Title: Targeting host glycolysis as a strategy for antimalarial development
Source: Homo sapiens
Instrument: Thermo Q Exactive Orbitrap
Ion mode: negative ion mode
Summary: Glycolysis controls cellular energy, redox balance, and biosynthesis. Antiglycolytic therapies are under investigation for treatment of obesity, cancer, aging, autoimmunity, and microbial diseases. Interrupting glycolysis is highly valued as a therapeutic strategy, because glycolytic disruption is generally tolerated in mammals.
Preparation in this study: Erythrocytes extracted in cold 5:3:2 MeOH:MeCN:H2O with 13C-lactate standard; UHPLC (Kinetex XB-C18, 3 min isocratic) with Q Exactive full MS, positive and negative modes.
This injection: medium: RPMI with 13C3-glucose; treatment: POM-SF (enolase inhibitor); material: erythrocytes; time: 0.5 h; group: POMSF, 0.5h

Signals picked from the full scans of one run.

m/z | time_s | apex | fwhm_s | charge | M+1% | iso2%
75.007 | 5 | 8.3e5 | 9 | - | - | -
68.013 | 7 | 1.4e6 | 3 | - | - | -
85.003 | 8 | 9.1e5 | 5 | - | - | -
60.018 | 8 | 2.5e4 | 5 | - | - | -
60.016 | 9 | 1.6e6 | 11 | - | - | -
68.013 | 12 | 1.5e6 | 3 | - | - | -
98.023 | 12 | 7.9e5 | 8 | - | - | -
134.895 | 12 | 1.1e4 | 6 | - | - | -
60.016 | 12 | 1.4e6 | 3 | 1 | 1 | -
83.023 | 12 | 1.2e6 | 3 | - | - | -
209.057 | 12 | 9.5e3 | 24 | - | - | -
75.007 | 13 | 7.8e5 | 10 | - | - | -
83.023 | 15 | 1.3e6 | 13 | - | - | -
136.050 | 16 | 1.1e5 | 9 | - | - | -
116.042 | 16 | 1.0e4 | 52 | - | - | -
200.173 | 17 | 1.0e4 | 20 | - | - | -
338.060 | 17 | 1.0e4 | 6 | - | - | -
60.016 | 22 | 1.4e6 | 3 | - | - | -
83.023 | 22 | 1.2e6 | 4 | - | - | -
137.045 | 22 | 1.2e4 | 35 | - | - | -
85.003 | 23 | 8.5e5 | 6 | - | - | -
98.023 | 23 | 7.4e5 | 7 | - | - | -
136.050 | 23 | 1.0e5 | 7 | - | - | -
68.013 | 23 | 1.4e6 | 6 | - | - | -
91.028 | 23 | 1.1e5 | 18 | - | - | -
187.097 | 24 | 1.0e4 | 48 | - | - | -
68.013 | 25 | 1.5e6 | 4 | - | - | -
75.007 | 25 | 8.4e5 | 7 | - | - | -
61.019 | 25 | 1.7e4 | 9 | - | - | -
60.016 | 28 | 1.5e6 | 8 | - | - | -
118.968 | 30 | 9.3e3 | 16 | - | - | -
83.023 | 31 | 1.3e6 | 4 | - | - | -
85.003 | 31 | 9.0e5 | 7 | - | - | -
130.094 | 31 | 9.3e3 | 12 | - | - | -
68.013 | 31 | 1.5e6 | 7 | - | - | -
75.007 | 31 | 8.5e5 | 9 | - | - | -
98.023 | 31 | 7.9e5 | 7 | - | - | -
74.023 | 31 | 2.6e5 | 7 | - | - | -
136.050 | 31 | 1.1e5 | 6 | - | - | -
83.023 | 34 | 1.3e6 | 2 | - | - | -
134.895 | 34 | 1.0e4 | 20 | - | - | -
173.056 | 34 | 9.4e3 | 9 | - | - | -
60.016 | 35 | 1.4e6 | 8 | - | - | -
83.023 | 35 | 1.2e6 | 4 | - | - | -
60.016 | 37 | 1.4e6 | 4 | - | - | -
68.013 | 37 | 1.2e6 | 4 | - | - | -
172.097 | 38 | 9.3e3 | 33 | - | - | -
60.016 | 38 | 1.4e6 | 4 | 1 | 1 | -
60.987 | 39 | 9.7e3 | 32 | - | - | -
195.077 | 40 | 9.5e3 | 33 | - | - | -
68.012 | 42 | 1.5e6 | 6 | - | - | -
85.003 | 42 | 8.6e5 | 10 | - | - | -
98.023 | 42 | 7.5e5 | 6 | - | - | -
136.050 | 42 | 9.6e4 | 9 | - | - | -
68.013 | 43 | 1.4e6 | 5 | - | - | -
213.149 | 44 | 1.0e4 | 28 | - | - | -
83.023 | 45 | 1.3e6 | 10 | - | - | -
203.082 | 45 | 1.8e5 | 21 | 1 | 14 | -
116.919 | 45 | 9.5e3 | 35 | - | - | -
60.016 | 47 | 1.8e6 | 3 | 1 | 1 | -
68.013 | 47 | 1.7e6 | 2 | - | - | -
116.927 | 47 | 1.2e6 | 55 | - | - | -
75.007 | 47 | 8.8e5 | 10 | - | - | -
98.023 | 47 | 8.2e5 | 8 | - | - | -
65.997 | 47 | 3.3e5 | 41 | - | - | -
74.023 | 47 | 2.9e5 | 16 | - | - | -
92.024 | 47 | 2.8e5 | 19 | - | - | -
136.050 | 47 | 1.2e5 | 6 | - | - | -
91.029 | 47 | 1.2e5 | 22 | - | - | -
101.982 | 47 | 1.6e4 | 34 | - | - | -
185.081 | 47 | 9.8e3 | 47 | - | - | -
83.023 | 48 | 1.5e6 | 5 | - | - | -
60.016 | 49 | 1.6e6 | 4 | - | - | -
68.013 | 49 | 1.6e6 | 4 | - | - | -
91.028 | 50 | 1.1e5 | 5 | - | - | -
318.974 | 50 | 9.8e3 | 25 | - | - | -
109.022 | 50 | 9.8e3 | 20 | - | - | -
370.923 | 50 | 9.6e3 | 26 | - | - | -
208.061 | 52 | 1.3e4 | 15 | - | - | -
134.895 | 52 | 9.7e3 | 6 | - | - | -
68.013 | 52 | 1.6e6 | 5 | - | - | -
83.023 | 52 | 1.4e6 | 10 | - | - | -
85.003 | 52 | 8.8e5 | 3 | - | - | -
75.007 | 52 | 8.6e5 | 12 | - | - | -
74.023 | 52 | 2.8e5 | 3 | - | - | -
118.925 | 52 | 2.8e4 | 14 | - | - | -
137.045 | 52 | 1.5e4 | 11 | - | - | -
185.056 | 52 | 1.0e4 | 13 | - | - | -
60.016 | 53 | 1.7e6 | 5 | - | - | -
60.016 | 55 | 1.4e6 | 3 | - | - | -
68.013 | 55 | 1.3e6 | 5 | - | - | -
237.973 | 57 | 9.4e3 | 17 | - | - | -
125.927 | 57 | 9.3e3 | 44 | - | - | -
85.003 | 58 | 8.9e5 | 5 | - | - | -
98.023 | 58 | 7.5e5 | 5 | - | - | -
74.023 | 59 | 2.7e5 | 6 | - | - | -
61.988 | 59 | 9.9e3 | 17 | - | - | -
72.991 | 60 | 5.3e5 | 37 | - | - | -
65.997 | 60 | 3.1e5 | 9 | - | - | -
106.039 | 60 | 2.2e5 | 3 | - | - | -
200.173 | 60 | 1.1e4 | 34 | - | - | -
131.008 | 60 | 1.0e4 | 5 | - | - | -
94.039 | 60 | 9.8e3 | 36 | - | - | -
173.117 | 60 | 9.7e3 | 54 | - | - | -
167.056 | 60 | 9.3e3 | 26 | - | - | -
92.024 | 61 | 2.7e5 | 12 | - | - | -
135.055 | 62 | 9.3e3 | 17 | - | - | -
60.016 | 62 | 1.5e6 | 3 | - | - | -
121.050 | 62 | 9.4e3 | 12 | - | - | -
68.013 | 65 | 1.6e6 | 5 | - | - | -
65.997 | 65 | 3.1e5 | 7 | - | - | -
305.068 | 65 | 1.4e5 | 5 | 2 | 29 | -
73.028 | 65 | 1.3e5 | 6 | - | - | -
354.061 | 65 | 1.2e5 | 5 | - | - | -
91.028 | 65 | 1.1e5 | 13 | - | - | -
338.066 | 65 | 4.1e4 | 4 | - | - | -
611.144 | 65 | 1.5e5 | 5 | 1 | 26 | 10
211.928 | 65 | 1.0e5 | 2 | - | - | -
168.027 | 65 | 7.9e4 | 4 | - | - | -
134.893 | 66 | 7.8e6 | 3 | - | - | -
197.807 | 66 | 9.8e5 | 3 | - | - | -
135.893 | 66 | 8.6e5 | 3 | - | - | -
195.810 | 66 | 7.7e5 | 3 | - | - | -
199.804 | 66 | 4.8e5 | 3 | - | - | -
132.899 | 66 | 3.8e5 | 3 | - | - | -
137.890 | 66 | 2.9e5 | 3 | - | - | -
153.867 | 66 | 1.2e5 | 2 | - | - | -
261.038 | 66 | 1.0e5 | 3 | - | - | -
201.801 | 66 | 1.0e5 | 3 | - | - | -
425.080 | 66 | 8.0e4 | 3 | - | - | -
138.889 | 66 | 7.4e4 | 3 | - | - | -
565.047 | 66 | 4.0e4 | 4 | - | - | -
61.019 | 66 | 3.3e4 | 4 | - | - | -
319.043 | 66 | 3.1e4 | 4 | - | - | -
303.094 | 66 | 2.8e4 | 3 | - | - | -
606.074 | 66 | 1.7e4 | 3 | - | - | -
146.044 | 67 | 7.7e6 | 3 | 1 | 6 | -
132.029 | 67 | 6.4e6 | 3 | 1 | 4 | -
195.050 | 67 | 6.4e6 | 3 | 1 | 6 | 1
96.968 | 67 | 2.1e6 | 2 | - | - | -
163.839 | 67 | 1.2e6 | 3 | - | - | -
165.836 | 67 | 1.1e6 | 3 | - | - | -
128.034 | 67 | 1.0e6 | 6 | 1 | 5 | -
191.055 | 67 | 7.9e5 | 3 | - | - | -
165.039 | 67 | 7.6e5 | 3 | - | - | -
72.941 | 67 | 7.0e5 | 2 | - | - | -
162.841 | 67 | 6.3e5 | 3 | - | - | -
164.839 | 67 | 5.4e5 | 3 | - | - | -
94.923 | 67 | 4.4e5 | 2 | - | - | -
259.022 | 67 | 4.1e5 | 3 | - | - | -
167.833 | 67 | 3.8e5 | 3 | - | - | -
318.076 | 67 | 3.5e5 | 3 | - | - | -
171.005 | 67 | 3.0e5 | 3 | - | - | -
133.013 | 67 | 2.3e5 | 3 | - | - | -
166.834 | 67 | 2.3e5 | 3 | - | - | -
144.868 | 67 | 2.3e5 | 3 | - | - | -
102.054 | 67 | 2.2e5 | 3 | - | - | -
236.078 | 67 | 1.9e5 | 6 | - | - | -
203.066 | 67 | 1.6e5 | 3 | - | - | -
229.011 | 67 | 1.5e5 | 3 | - | - | -
261.028 | 67 | 1.4e5 | 3 | - | - | -
262.032 | 67 | 1.4e5 | 3 | - | - | -
115.002 | 67 | 1.4e5 | 3 | - | - | -
267.072 | 67 | 1.2e5 | 3 | - | - | -
147.029 | 67 | 1.1e5 | 3 | - | - | -
317.146 | 67 | 1.0e5 | 3 | - | - | -
250.093 | 67 | 1.0e5 | 2 | - | - | -
193.034 | 67 | 9.9e4 | 3 | - | - | -
168.990 | 67 | 9.2e4 | 3 | - | - | -
260.088 | 67 | 8.7e4 | 3 | - | - | -
272.089 | 67 | 8.3e4 | 2 | - | - | -
209.066 | 67 | 7.9e4 | 3 | - | - | -
300.049 | 67 | 6.6e4 | 3 | - | - | -
233.077 | 67 | 5.8e4 | 3 | - | - | -
247.093 | 67 | 5.4e4 | 3 | - | - | -
60.018 | 67 | 4.9e4 | 4 | - | - | -
274.104 | 67 | 4.6e4 | 3 | - | - | -
217.082 | 67 | 4.5e4 | 3 | - | - | -
189.051 | 67 | 4.5e4 | 2 | - | - | -
231.018 | 67 | 3.6e4 | 2 | - | - | -
175.035 | 67 | 3.0e4 | 3 | - | - | -
147.042 | 67 | 2.8e4 | 2 | - | - | -
185.056 | 67 | 2.1e4 | 3 | - | - | -
89.023 | 68 | 3.6e6 | 3 | - | - | -
78.957 | 68 | 8.3e5 | 3 | - | - | -
177.039 | 68 | 7.1e5 | 3 | - | - | -
160.841 | 68 | 4.6e5 | 3 | - | - | -
162.838 | 68 | 4.4e5 | 3 | - | - | -
290.088 | 68 | 4.2e5 | 3 | - | - | -
200.932 | 68 | 2.6e5 | 5 | - | - | -
149.044 | 68 | 2.4e5 | 3 | - | - | -
204.004 | 68 | 1.9e5 | 3 | - | - | -
99.924 | 68 | 1.6e5 | 3 | - | - | -
202.929 | 68 | 1.1e5 | 4 | - | - | -
105.018 | 68 | 1.1e5 | 5 | - | - | -
92.926 | 68 | 1.6e7 | 3 | - | - | -
96.920 | 68 | 1.8e6 | 3 | - | - | -
150.885 | 68 | 1.1e6 | 3 | - | - | -
152.882 | 68 | 1.0e6 | 3 | - | - | -
131.045 | 68 | 6.3e5 | 5 | - | - | -
104.033 | 68 | 4.6e5 | 7 | - | - | -
154.927 | 68 | 2.5e5 | 3 | - | - | -
347.040 | 68 | 1.9e5 | 16 | - | - | -
189.988 | 68 | 1.7e5 | 3 | - | - | -
161.011 | 68 | 6.8e4 | 4 | - | - | -
94.923 | 69 | 9.7e6 | 3 | - | - | -
108.900 | 69 | 6.2e6 | 3 | - | - | -
110.897 | 69 | 4.2e6 | 3 | - | - | -
116.971 | 69 | 2.5e6 | 2 | 1 | 4 | 68
112.894 | 69 | 5.9e5 | 3 | - | - | -
166.859 | 69 | 5.7e5 | 3 | - | - | -
184.831 | 69 | 3.3e5 | 3 | - | - | -
102.955 | 70 | 3.7e6 | 3 | - | - | -
118.929 | 70 | 1.8e6 | 3 | - | - | -
112.984 | 70 | 1.7e6 | 3 | - | - | -
104.952 | 70 | 1.3e6 | 3 | - | - | -
128.958 | 70 | 5.9e5 | 9 | - | - | -
146.982 | 70 | 5.7e5 | 3 | - | - | -
120.926 | 70 | 5.5e5 | 3 | - | - | -
203.020 | 70 | 4.4e5 | 3 | - | - | -
157.011 | 70 | 4.2e5 | 3 | - | - | -
282.937 | 70 | 2.2e5 | 3 | - | - | -
213.049 | 70 | 2.2e5 | 3 | - | - | -
356.869 | 70 | 2.0e5 | 3 | - | - | -
288.882 | 70 | 2.0e5 | 9 | - | - | -
184.959 | 70 | 1.9e5 | 3 | - | - | -
218.994 | 70 | 1.9e5 | 3 | - | - | -
266.835 | 70 | 1.8e5 | 3 | - | - | -
348.838 | 70 | 1.7e5 | 3 | - | - | -
162.956 | 70 | 1.7e5 | 4 | - | - | -
264.838 | 70 | 1.6e5 | 3 | - | - | -
358.866 | 70 | 1.5e5 | 3 | - | - | -
372.843 | 70 | 1.5e5 | 4 | - | - | -
274.905 | 70 | 1.3e5 | 2 | - | - | -
374.840 | 70 | 1.2e5 | 5 | - | - | -
290.840 | 70 | 1.2e5 | 4 | - | - | -
194.988 | 70 | 1.1e5 | 4 | - | - | -
282.809 | 70 | 1.1e5 | 9 | - | - | -
266.963 | 70 | 9.4e4 | 8 | - | - | -
89.023 | 70 | 9.4e6 | 6 | 1 | 5 | 1
218.042 | 70 | 8.9e6 | 7 | 1 | 3 | 33
215.032 | 70 | 7.9e6 | 7 | 1 | 7 | 33
127.000 | 70 | 5.8e6 | 11 | 1 | 4 | -
145.061 | 70 | 2.6e6 | 9 | 1 | 6 | -
132.945 | 70 | 2.4e6 | 10 | 1 | 3 | 33
228.071 | 70 | 1.3e6 | 3 | - | - | -
225.061 | 70 | 1.1e6 | 3 | 1 | 9 | 26
119.033 | 70 | 9.4e5 | 2 | - | - | -
124.006 | 70 | 5.9e5 | 4 | - | - | -
171.026 | 70 | 5.7e5 | 3 | - | - | -
272.098 | 70 | 4.6e5 | 3 | - | - | -
180.049 | 70 | 4.3e5 | 3 | - | - | -
213.016 | 70 | 4.0e5 | 3 | - | - | -
216.027 | 70 | 4.0e5 | 3 | - | - | -
269.088 | 70 | 4.0e5 | 3 | - | - | -
209.004 | 70 | 3.3e5 | 10 | - | - | -
328.058 | 70 | 3.1e5 | 5 | - | - | -
298.911 | 70 | 2.5e5 | 8 | - | - | -
291.007 | 70 | 1.8e5 | 3 | - | - | -
198.975 | 70 | 1.8e5 | 10 | - | - | -
384.956 | 70 | 1.7e5 | 6 | - | - | -
272.908 | 70 | 1.7e5 | 3 | - | - | -
396.888 | 70 | 1.6e5 | 9 | - | - | -
386.859 | 70 | 1.5e5 | 9 | - | - | -
162.039 | 70 | 1.3e5 | 4 | - | - | -
304.856 | 70 | 1.3e5 | 7 | - | - | -
292.966 | 70 | 1.3e5 | 2 | - | - | -
377.053 | 70 | 1.2e5 | 3 | - | - | -
159.029 | 70 | 1.2e5 | 4 | - | - | -
478.890 | 70 | 1.1e5 | 9 | - | - | -
152.045 | 70 | 1.1e5 | 28 | - | - | -
280.978 | 70 | 1.1e5 | 10 | - | - | -
216.946 | 70 | 1.0e5 | 9 | - | - | -
134.035 | 70 | 1.0e5 | 4 | - | - | -
466.959 | 70 | 9.8e4 | 7 | - | - | -
398.885 | 70 | 9.4e4 | 9 | - | - | -
174.087 | 70 | 9.0e4 | 5 | - | - | -
186.037 | 70 | 8.5e4 | 3 | - | - | -
468.957 | 70 | 7.5e4 | 7 | - | - | -
229.023 | 70 | 4.9e4 | 9 | - | - | -
237.091 | 71 | 8.3e7 | 3 | 1 | 9 | 4
182.065 | 71 | 8.4e6 | 3 | 1 | 4 | -
179.055 | 71 | 7.4e6 | 3 | 1 | 7 | -
335.068 | 71 | 5.2e6 | 3 | 1 | 11 | 8
319.094 | 71 | 4.3e6 | 3 | 1 | 11 | 4
61.987 | 71 | 3.7e6 | 3 | - | - | -
142.974 | 71 | 2.8e6 | 11 | 1 | 3 | -
311.024 | 71 | 2.4e6 | 5 | 1 | 9 | 42
306.076 | 71 | 2.2e6 | 4 | 1 | 11 | -
71.012 | 71 | 2.0e6 | 3 | 1 | 10 | -
295.050 | 71 | 1.9e6 | 6 | 1 | 8 | 34
92.033 | 71 | 1.7e6 | 3 | - | - | -
235.075 | 71 | 1.6e6 | 3 | - | - | -
321.053 | 71 | 1.5e6 | 3 | 1 | 9 | 7
88.039 | 71 | 1.5e6 | 3 | - | - | -
242.087 | 71 | 1.4e6 | 3 | - | - | -
164.054 | 71 | 1.4e6 | 9 | - | - | -
239.077 | 71 | 1.4e6 | 7 | 1 | 7 | -
161.044 | 71 | 1.3e6 | 9 | - | - | -
101.023 | 71 | 1.3e6 | 9 | - | - | -
305.079 | 71 | 1.2e6 | 3 | - | - | -
113.023 | 71 | 1.2e6 | 3 | - | - | -
116.033 | 71 | 1.1e6 | 3 | - | - | -
120.037 | 71 | 1.0e6 | 3 | - | - | -
79.956 | 71 | 1.0e6 | 2 | - | - | -
87.007 | 71 | 8.5e5 | 3 | - | - | -
417.071 | 71 | 8.4e5 | 2 | - | - | -
74.022 | 71 | 7.4e5 | 3 | - | - | -
143.034 | 71 | 7.1e5 | 3 | - | - | -
102.026 | 71 | 6.7e5 | 9 | - | - | -
122.974 | 71 | 5.8e5 | 3 | - | - | -
513.145 | 71 | 5.3e5 | 3 | - | - | -
238.089 | 71 | 5.0e5 | 3 | - | - | -
420.165 | 71 | 4.3e5 | 3 | - | - | -
109.039 | 71 | 4.0e5 | 4 | - | - | -
417.155 | 71 | 3.9e5 | 3 | - | - | -
515.048 | 71 | 3.7e5 | 3 | - | - | -
497.172 | 71 | 3.7e5 | 2 | - | - | -
344.032 | 71 | 3.6e5 | 5 | - | - | -
253.086 | 71 | 3.6e5 | 2 | - | - | -
433.045 | 71 | 3.5e5 | 3 | - | - | -
224.978 | 71 | 3.4e5 | 10 | - | - | -
305.023 | 71 | 3.4e5 | 3 | - | - | -
61.019 | 71 | 3.4e5 | 3 | - | - | -
401.097 | 71 | 3.2e5 | 2 | - | - | -
90.017 | 71 | 3.0e5 | 3 | - | - | -
122.044 | 71 | 3.0e5 | 3 | - | - | -
74.023 | 71 | 2.9e5 | 16 | - | - | -
131.034 | 71 | 2.9e5 | 4 | - | - | -
403.055 | 71 | 2.8e5 | 3 | - | - | -
79.955 | 71 | 2.8e5 | 3 | - | - | -
322.955 | 71 | 2.8e5 | 9 | - | - | -
340.064 | 71 | 2.7e5 | 3 | - | - | -
499.074 | 71 | 2.7e5 | 2 | - | - | -
118.049 | 71 | 2.6e5 | 5 | - | - | -
393.027 | 71 | 2.5e5 | 5 | - | - | -
324.090 | 71 | 2.3e5 | 2 | - | - | -
337.054 | 71 | 2.3e5 | 2 | - | - | -
362.129 | 71 | 2.2e5 | 3 | - | - | -
410.903 | 71 | 2.1e5 | 10 | - | - | -
149.044 | 71 | 2.1e5 | 3 | - | - | -
404.958 | 71 | 2.1e5 | 3 | - | - | -
181.070 | 71 | 2.1e5 | 5 | - | - | -
130.050 | 71 | 2.0e5 | 4 | - | - | -
501.032 | 71 | 2.0e5 | 3 | - | - | -
409.001 | 71 | 2.0e5 | 3 | - | - | -
134.044 | 71 | 1.9e5 | 3 | - | - | -
129.018 | 71 | 1.9e5 | 3 | - | - | -
85.028 | 71 | 1.8e5 | 5 | - | - | -
328.900 | 71 | 1.8e5 | 10 | - | - | -
240.952 | 71 | 1.6e5 | 9 | - | - | -
136.050 | 71 | 1.6e5 | 3 | - | - | -
419.030 | 71 | 1.6e5 | 3 | - | - | -
420.932 | 71 | 1.6e5 | 9 | - | - | -
388.984 | 71 | 1.5e5 | 9 | - | - | -
475.190 | 71 | 1.5e5 | 3 | - | - | -
151.051 | 71 | 1.5e5 | 3 | - | - | -
412.901 | 71 | 1.4e5 | 9 | - | - | -
506.977 | 71 | 1.4e5 | 3 | - | - | -
65.013 | 71 | 1.4e5 | 4 | - | - | -
230.923 | 71 | 1.4e5 | 9 | - | - | -
597.052 | 71 | 1.3e5 | 2 | - | - | -
117.018 | 71 | 1.3e5 | 2 | - | - | -
187.000 | 71 | 1.2e5 | 4 | - | - | -
87.035 | 71 | 1.1e5 | 3 | - | - | -
115.030 | 71 | 1.1e5 | 5 | - | - | -
243.038 | 71 | 1.1e5 | 3 | - | - | -
588.981 | 71 | 1.1e5 | 3 | - | - | -
410.998 | 71 | 1.1e5 | 4 | - | - | -
156.026 | 71 | 1.0e5 | 3 | - | - | -
141.010 | 71 | 1.0e5 | 5 | - | - | -
571.104 | 71 | 7.0e4 | 3 | - | - | -
114.055 | 71 | 1.3e6 | 2 | - | - | -
254.968 | 71 | 4.2e5 | 10 | - | - | -
212.064 | 71 | 3.2e5 | 3 | - | - | -
338.929 | 71 | 1.6e5 | 10 | - | - | -
188.020 | 71 | 1.3e5 | 3 | - | - | -
426.877 | 71 | 1.0e5 | 9 | - | - | -
330.898 | 71 | 1.0e5 | 10 | - | - | -
502.935 | 71 | 9.5e4 | 9 | - | - | -
428.874 | 71 | 6.9e4 | 9 | - | - | -
78.984 | 72 | 6.6e6 | 2 | - | - | -
63.961 | 72 | 2.8e6 | 2 | - | - | -
256.059 | 72 | 2.8e5 | 3 | - | - | -
220.082 | 72 | 1.4e5 | 3 | - | - | -
130.086 | 73 | 1.4e7 | 3 | 1 | 6 | -
116.070 | 73 | 2.8e6 | 3 | - | - | -
180.066 | 73 | 1.7e6 | 3 | - | - | -
212.090 | 73 | 1.1e6 | 3 | - | - | -
138.055 | 73 | 1.0e6 | 3 | - | - | -
198.074 | 73 | 8.9e5 | 3 | - | - | -
148.042 | 73 | 8.7e5 | 3 | - | - | -
188.045 | 73 | 7.6e5 | 2 | - | - | -
228.064 | 73 | 6.8e5 | 2 | - | - | -
204.019 | 73 | 5.6e5 | 2 | - | - | -
310.151 | 73 | 4.5e5 | 2 | - | - | -
214.048 | 73 | 3.9e5 | 3 | - | - | -
125.016 | 73 | 2.9e5 | 3 | - | - | -
134.046 | 73 | 2.4e5 | 3 | - | - | -
370.979 | 73 | 1.6e5 | 7 | - | - | -
